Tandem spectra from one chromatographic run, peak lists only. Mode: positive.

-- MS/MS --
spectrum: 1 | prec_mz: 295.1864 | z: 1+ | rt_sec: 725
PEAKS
183.023: 100;
219.079: 2;
222.992: 4;
232.910: 73;
245.189: 3;
248.282: 2;
249.231: 5;
251.121: 5;
259.198: 2;
263.148: 12;
264.218: 5;
265.157: 6;
267.177: 3;
274.029: 3;
277.246: 27;
278.251: 3

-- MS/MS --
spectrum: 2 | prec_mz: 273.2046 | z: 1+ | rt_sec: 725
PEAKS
111.094: 4;
129.157: 6;
143.109: 72;
161.060: 100;
228.277: 2;
229.180: 2;
230.190: 3;
241.136: 16;
255.295: 2

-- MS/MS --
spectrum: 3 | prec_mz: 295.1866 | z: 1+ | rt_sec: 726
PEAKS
169.142: 2;
179.202: 3;
183.149: 100;
218.979: 5;
223.236: 4;
232.892: 63;
233.892: 3;
241.294: 3;
249.253: 5;
251.213: 7;
259.069: 4;
264.239: 10;
265.250: 18;
276.716: 3;
278.933: 6;
286.704: 3

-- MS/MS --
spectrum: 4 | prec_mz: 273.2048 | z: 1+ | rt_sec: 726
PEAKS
111.108: 4;
129.100: 7;
143.074: 78;
161.092: 100;
215.152: 2;
228.125: 2;
241.139: 15;
255.184: 3

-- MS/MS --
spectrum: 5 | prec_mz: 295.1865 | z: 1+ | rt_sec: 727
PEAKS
169.016: 3;
182.986: 100;
199.219: 3;
218.995: 4;
223.139: 3;
232.913: 61;
233.872: 6;
237.244: 4;
238.147: 4;
238.827: 3;
251.034: 10;
252.215: 5;
253.199: 3;
259.021: 6;
263.295: 16;
264.217: 5;
265.144: 11;
266.273: 3;
267.133: 3;
277.264: 29;
279.882: 7;
295.183: 4

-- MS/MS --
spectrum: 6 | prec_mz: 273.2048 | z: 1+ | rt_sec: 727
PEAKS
111.132: 4;
115.158: 2;
129.034: 7;
143.086: 77;
161.103: 100;
229.120: 2;
230.240: 2;
241.182: 15;
245.084: 2;
255.281: 2

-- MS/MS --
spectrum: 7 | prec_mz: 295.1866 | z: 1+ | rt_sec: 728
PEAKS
161.196: 4;
171.157: 3;
183.031: 100;
199.120: 3;
219.020: 3;
223.094: 6;
232.885: 70;
233.855: 5;
237.276: 4;
238.282: 3;
249.210: 3;
250.166: 4;
250.977: 5;
252.204: 5;
262.321: 3;
263.249: 13;
264.321: 13;
265.109: 14;
267.249: 10;
277.319: 33;
279.325: 4;
280.266: 3

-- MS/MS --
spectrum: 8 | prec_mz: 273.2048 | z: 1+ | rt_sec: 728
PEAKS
111.149: 3;
129.156: 6;
143.061: 73;
161.092: 100;
215.213: 2;
227.182: 2;
228.222: 2;
230.125: 3;
241.203: 17;
255.250: 2

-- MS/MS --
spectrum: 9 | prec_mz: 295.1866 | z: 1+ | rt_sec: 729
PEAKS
183.038: 100;
190.805: 2;
196.871: 2;
217.156: 2;
218.938: 3;
232.921: 78;
233.991: 4;
235.106: 3;
237.216: 6;
238.267: 5;
247.237: 3;
249.276: 4;
250.285: 4;
251.071: 7;
252.257: 6;
253.137: 2;
259.034: 5;
265.070: 13;
266.180: 3;
267.283: 5;
277.298: 30;
280.227: 3

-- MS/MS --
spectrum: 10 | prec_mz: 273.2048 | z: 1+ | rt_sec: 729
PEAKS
143.101: 68;
161.103: 100;
215.167: 2;
228.212: 4;
241.236: 18

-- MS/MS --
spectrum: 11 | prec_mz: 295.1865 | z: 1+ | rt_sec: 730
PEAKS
169.087: 3;
171.145: 3;
181.146: 3;
183.067: 100;
219.081: 3;
223.211: 2;
232.909: 86;
234.027: 6;
237.261: 3;
238.289: 4;
251.109: 6;
252.247: 3;
265.186: 12;
267.298: 2

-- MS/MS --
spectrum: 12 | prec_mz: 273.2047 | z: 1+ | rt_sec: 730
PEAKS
111.120: 3;
129.075: 6;
143.068: 74;
161.053: 100;
228.146: 2;
229.139: 3;
241.187: 14;
243.124: 3;
245.216: 3;
255.235: 3

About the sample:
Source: Homo sapiens
Mass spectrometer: LTQ Orbitrap Velos (Thermo Scientific)
Sample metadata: material: maternal plasma
Project: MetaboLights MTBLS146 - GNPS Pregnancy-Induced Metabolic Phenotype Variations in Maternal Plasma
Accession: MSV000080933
